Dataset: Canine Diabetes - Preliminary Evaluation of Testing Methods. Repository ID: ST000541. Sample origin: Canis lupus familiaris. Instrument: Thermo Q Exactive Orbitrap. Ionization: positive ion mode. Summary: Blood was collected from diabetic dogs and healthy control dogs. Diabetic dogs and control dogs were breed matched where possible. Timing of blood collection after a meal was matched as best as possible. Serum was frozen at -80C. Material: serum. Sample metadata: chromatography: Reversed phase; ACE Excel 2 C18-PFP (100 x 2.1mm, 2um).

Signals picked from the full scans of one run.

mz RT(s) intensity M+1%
89.5066 513 1.2e6 -
157.0856 514 5.4e5 9
148.0515 514 1.3e6 -
82.0221 514 6.1e5 -
175.0960 514 2.8e5 10
168.5648 514 2.8e5 20
83.5168 514 2.2e5 -
263.1052 516 5.6e5 12
88.0756 516 2.7e5 -
396.1675 516 1.7e5 19
74.0600 516 3.8e5 -
89.5066 516 1.3e6 -
313.1612 517 1.7e5 -
82.0221 517 6.2e5 -
401.2608 517 3.5e5 41
138.0547 518 4.5e5 10
120.0442 518 3.9e5 -
218.1203 518 6.3e5 13
83.5168 518 2.2e5 -
591.3004 518 2.2e5 76
169.5636 518 2.2e5 -
363.2366 519 2.6e5 22
221.6085 519 1.7e5 23
271.1144 519 4.6e5 14
79.0178 520 3.0e5 -
423.2740 520 2.8e5 36
194.0806 520 2.8e5 -
89.5066 521 1.3e6 -
88.0756 521 2.5e5 -
189.0646 521 1.3e6 9
329.1560 521 2.4e5 20
139.0516 521 6.8e5 -
164.5582 521 2.4e5 -
90.5067 522 2.2e5 -
283.1144 522 2.2e5 -
139.0176 522 8.3e5 -
83.5168 522 2.3e5 -
396.1676 523 1.6e5 18
83.5168 523 2.1e5 -
363.2366 523 6.4e5 22
221.6086 523 3.4e5 -
241.1039 523 4.9e5 10
77.9985 523 1.6e5 -
95.0437 524 2.7e5 -
445.2871 524 2.1e5 47
88.0756 524 2.6e5 -
90.5067 524 1.9e5 -
169.0855 524 2.8e5 11
89.5066 524 1.3e6 -
79.0178 524 3.1e5 -
83.5168 524 2.1e5 -
90.5067 525 2.2e5 -
89.5066 526 1.3e6 -
111.0802 526 2.2e5 -
89.0597 526 5.7e5 6
153.0907 526 1.9e5 -
121.5565 526 3.5e5 -
142.1224 526 2.9e5 10
142.5716 526 1.9e5 -
247.0843 526 1.8e5 -
208.0962 527 7.0e5 12
82.0221 527 6.5e5 -
208.1901 527 5.1e5 8
130.5619 527 3.5e5 -
84.0637 527 3.3e5 -
79.0177 527 3.2e5 -
130.0860 527 2.6e5 -
83.5168 527 2.0e5 -
99.0138 527 2.5e5 -
467.3006 527 1.7e5 36
102.0066 527 2.9e5 -
90.5067 528 2.2e5 -
95.0438 528 2.7e5 -
140.0541 529 1.8e5 16
329.1561 530 3.0e5 -
83.5168 530 2.5e5 -
228.1124 530 2.0e5 -
95.0438 531 2.6e5 -
396.1677 531 3.2e5 21
79.0178 531 2.8e5 -
251.1247 532 1.8e5 -
89.5066 532 1.3e6 -
90.5067 532 2.0e5 -
233.0914 532 3.2e5 17
179.0633 532 2.8e5 12
89.5066 533 1.3e6 -
245.1377 533 3.2e5 12
83.5168 533 2.3e5 -
82.5371 534 4.1e5 -
88.0756 534 2.6e5 -
90.5067 534 2.0e5 -
218.1203 534 3.8e5 12
82.0221 534 6.7e5 -
79.0178 535 2.7e5 -
89.5066 535 1.3e6 -
217.1064 535 5.8e5 -
82.0220 535 5.8e5 -
83.5168 535 2.4e5 -
234.1329 535 1.8e5 -
169.0567 535 1.7e5 -
271.1144 536 5.3e5 13
90.5067 536 2.1e5 -
89.5066 536 1.3e6 -
363.2365 536 1.9e5 28
253.1766 536 2.2e5 18
285.1301 537 2.6e5 18
280.1745 537 1.7e5 -
309.2261 537 2.7e5 18
331.2080 537 2.7e5 -
236.1637 537 2.0e5 16
365.1195 537 1.9e5 17
89.5066 538 1.3e6 -
83.5168 538 2.4e5 -
79.0178 538 3.2e5 -
84.0637 538 2.9e5 -
129.1272 538 2.6e5 11
153.0543 538 4.8e5 -
90.5067 538 2.4e5 -
260.1848 539 6.5e5 14
83.5168 539 2.2e5 -
102.0608 539 3.0e5 -
83.5168 539 2.5e5 -
90.5067 540 2.2e5 -
102.0062 540 3.1e5 -
363.2365 540 2.6e5 23
82.0220 540 6.7e5 -
345.2262 541 3.5e5 20
221.6086 541 4.1e5 -
224.1850 541 2.8e5 12
82.0221 542 6.2e5 -
207.1586 542 4.9e5 12
304.2109 542 1.7e5 9
89.5066 542 1.3e6 -
229.1406 542 3.7e5 10
272.1848 542 2.6e5 17
200.0701 542 2.1e5 19
79.0178 542 2.6e5 -
83.5168 542 2.2e5 -
304.1568 543 5.8e5 17
329.1560 543 2.5e5 19
95.0437 543 2.5e5 -
83.5168 543 2.2e5 -
380.2632 543 2.0e5 22
133.0884 544 1.8e5 -
88.0756 544 2.7e5 -
202.1221 544 9.4e5 15
79.0178 545 2.4e5 -
88.0756 545 2.7e5 -
363.2364 546 1.9e5 25
90.5067 546 2.3e5 -
79.0178 547 2.6e5 -
304.1568 547 2.5e5 18
90.5067 547 2.4e5 -
88.0756 548 2.6e5 -
82.0221 548 6.5e5 -
79.0178 548 2.6e5 -
106.0287 548 2.0e5 -
89.5066 549 1.3e6 -
329.1560 549 2.4e5 22
88.0756 549 2.9e5 -
233.0913 549 2.2e5 -
83.5169 550 2.3e5 -
82.0221 551 6.0e5 -
89.5066 551 1.3e6 -
177.1270 551 2.6e5 14
90.5067 551 2.5e5 -
199.1303 551 2.0e5 -
188.0703 551 1.7e5 15
79.0178 552 2.7e5 -
247.1069 552 4.0e5 16
202.1432 552 3.1e5 10
90.5067 552 2.4e5 -
88.0756 552 2.5e5 -
171.1011 553 6.5e5 11
189.1117 553 4.1e5 -
125.0960 553 1.6e5 -
175.5726 553 4.5e5 18
82.5371 553 3.8e5 -
84.0637 553 2.7e5 -
83.5168 553 2.4e5 -
74.0600 554 4.1e5 -
206.0807 554 7.5e5 12
188.0614 554 2.0e5 23
163.5439 555 3.9e5 17
95.0438 555 2.8e5 -
82.0221 555 6.5e5 -
88.0756 555 2.7e5 -
185.0229 555 4.0e5 -
90.5067 555 2.6e5 -
102.0607 556 3.2e5 -
82.0221 556 6.4e5 -
90.5067 557 2.5e5 -
83.5168 557 2.4e5 -
306.1724 557 3.5e5 16
79.0178 557 2.7e5 -
279.1195 558 2.7e5 19
73.5316 558 1.7e5 -
95.0438 558 2.6e5 -
82.0220 559 5.8e5 -
79.0177 559 2.5e5 -
102.0066 559 3.0e5 -
183.0777 559 1.1e6 7
79.0178 561 2.7e5 -
236.1849 561 2.3e5 20
101.0599 561 1.3e6 -
131.1065 561 5.1e5 10
156.0672 561 3.1e5 14
208.1538 561 9.0e5 11
73.0647 561 2.1e5 -
203.1094 562 8.4e5 12
90.5067 562 2.8e5 -
82.0221 562 6.3e5 -
92.5223 562 4.2e5 -
99.0138 562 2.5e5 -
251.1612 564 2.2e5 16
251.1248 564 1.8e5 -
83.5168 564 2.3e5 -
104.5318 564 1.7e5 -
90.5067 565 3.0e5 -
79.0178 565 2.4e5 -
73.5316 565 1.6e5 -
82.0221 565 6.2e5 -
82.5371 565 3.7e5 -
83.5168 565 2.2e5 -
267.1195 567 2.4e5 13
90.5067 567 3.0e5 -
95.0438 567 2.8e5 -
79.0177 567 2.2e5 -
198.1483 567 2.0e5 -
384.2944 567 1.8e5 25
216.1588 567 3.7e5 11
88.0756 567 2.6e5 -
83.5168 567 2.2e5 -
82.0221 568 6.5e5 -
255.1948 568 1.8e5 -
345.2261 568 4.1e5 21
102.0061 568 3.1e5 -
79.0177 568 2.2e5 -
212.6034 569 2.1e5 -
90.5067 569 2.9e5 -
73.5316 569 1.6e5 -
239.1246 569 2.4e5 -
90.5067 570 2.7e5 -
83.5168 570 2.3e5 -
327.2155 571 2.6e5 -
79.0178 571 2.3e5 -
369.1648 571 1.7e5 -
79.0177 572 2.4e5 -
90.5067 572 3.3e5 -
73.5316 572 1.7e5 -
102.0609 572 3.2e5 -
218.2109 573 3.6e5 13
83.5168 573 2.0e5 -
220.1690 574 1.8e5 15
82.0221 575 6.2e5 -
111.5366 575 5.2e5 -
103.0313 575 4.6e5 -
201.1116 575 3.5e5 13
102.0064 575 3.4e5 -
161.0593 575 4.2e5 16
183.1011 575 2.7e5 13
88.0756 575 2.6e5 -
84.0637 575 3.1e5 -
102.0620 575 2.9e5 -
95.0438 575 2.8e5 -
214.0856 575 4.3e5 16
79.0178 576 2.1e5 -
74.0600 576 4.5e5 -
82.0220 576 6.0e5 -
90.5067 577 3.3e5 -
73.5316 577 1.6e5 -
82.5371 577 3.3e5 -
345.2262 578 2.1e5 24
83.5168 578 2.3e5 -
82.0221 579 6.4e5 -
161.0958 579 1.7e5 -
279.1581 579 2.0e5 19
286.2004 580 8.7e5 17
90.5067 581 3.2e5 -
295.1507 582 2.9e5 16
233.1740 582 2.7e5 15
255.1562 582 2.5e5 17
109.0416 582 2.6e5 -
102.0610 582 2.9e5 -
160.0753 583 2.5e5 -
193.9731 583 1.6e5 -
83.5168 583 2.3e5 -
79.0178 584 2.3e5 -
146.0597 584 1.7e5 -
147.0619 584 3.0e5 -
83.5168 584 2.3e5 -
135.0801 585 2.5e5 -
233.0777 586 1.3e6 12
88.0756 586 2.8e5 -
141.1271 586 2.0e5 -
211.0958 586 2.3e5 14
149.0594 586 1.9e5 -
102.0064 586 3.0e5 -
83.5168 586 2.3e5 -
95.0439 586 2.1e5 -
90.5067 587 3.8e5 -
82.0221 587 6.0e5 -
79.0178 587 2.1e5 -
82.5371 587 3.1e5 -
90.5067 588 3.5e5 -
286.2004 588 1.3e6 17
73.5316 588 1.6e5 -
95.0437 589 2.8e5 -
295.1509 589 1.8e5 19
82.5371 590 3.0e5 -
79.0178 591 2.1e5 -
182.5803 591 1.6e5 -
162.0672 591 6.6e5 14
90.5067 591 3.8e5 -
185.1166 591 3.4e5 12
203.1272 591 3.0e5 10
176.0702 592 3.6e5 15
83.5168 592 2.6e5 -
171.1375 592 1.8e5 -
327.2154 593 2.4e5 -
363.2154 593 2.6e5 24
91.5044 593 1.6e5 -
82.0221 594 6.0e5 -
442.3365 594 2.2e5 24
231.0757 595 3.0e5 13
89.5066 595 1.3e6 -
90.5067 596 3.7e5 -
102.0068 596 3.2e5 -
223.1686 596 3.7e5 18
82.5371 596 3.0e5 -
327.2155 596 2.9e5 -
151.1114 596 1.8e5 -
215.1272 596 2.6e5 10
168.0672 596 2.5e5 19
197.1166 596 1.9e5 -
367.2079 596 1.6e5 -
220.1326 598 2.3e5 11
99.0138 598 2.1e5 -
222.1458 598 3.4e5 -
83.5168 599 2.1e5 -
90.5067 599 3.8e5 -
216.1587 599 2.9e5 11
279.1564 600 1.9e5 -
159.5301 600 5.3e5 -
180.0436 600 4.9e5 23
200.1640 600 4.1e5 -
346.0698 600 3.5e5 -
152.5603 600 2.2e5 32
221.0916 600 1.9e5 -
385.6064 600 1.8e5 40
131.0308 600 1.6e5 -
132.5123 600 1.6e5 -
123.0439 600 1.2e6 10
194.0519 600 1.2e6 18
273.0748 600 6.0e5 35
119.0490 600 5.9e5 6
147.0437 600 5.6e5 11
304.1145 600 5.2e5 18
223.0491 600 3.9e5 20
107.0484 600 3.1e5 -
601.2059 600 3.0e5 36
305.0433 600 2.9e5 -
366.0848 600 2.6e5 -
402.1324 600 2.6e5 -
607.2220 600 2.5e5 31
413.6376 600 2.5e5 40
326.0963 600 2.4e5 -
377.0781 600 2.4e5 22
441.6694 600 1.9e5 44
501.1528 600 1.9e5 -
160.5303 600 1.9e5 -
357.5749 600 1.8e5 39
361.1056 600 1.8e5 -
277.0265 600 1.8e5 -
182.5436 600 1.7e5 -
301.1059 600 1.6e5 -
172.0572 601 1.1e6 18
201.5700 601 4.2e5 -
175.5354 601 3.0e5 18
224.1276 601 2.8e5 -
164.0684 601 2.6e5 24
181.0438 601 2.1e5 -
160.5493 601 1.7e5 -
208.0595 601 1.6e5 -
230.1745 601 6.3e5 13
212.1638 601 2.6e5 12
252.1563 601 4.4e5 12
79.0178 601 2.6e5 -
377.1848 601 1.9e5 28
169.1218 602 2.3e5 -
82.0221 602 5.4e5 -
216.1953 602 2.0e5 -
265.0811 603 4.0e5 16
220.1326 603 2.0e5 8
263.1610 603 2.3e5 20
90.5067 603 4.5e5 -
82.5371 603 3.2e5 -
83.5168 603 2.4e5 -
82.0221 605 5.8e5 -
237.1090 605 2.0e5 -
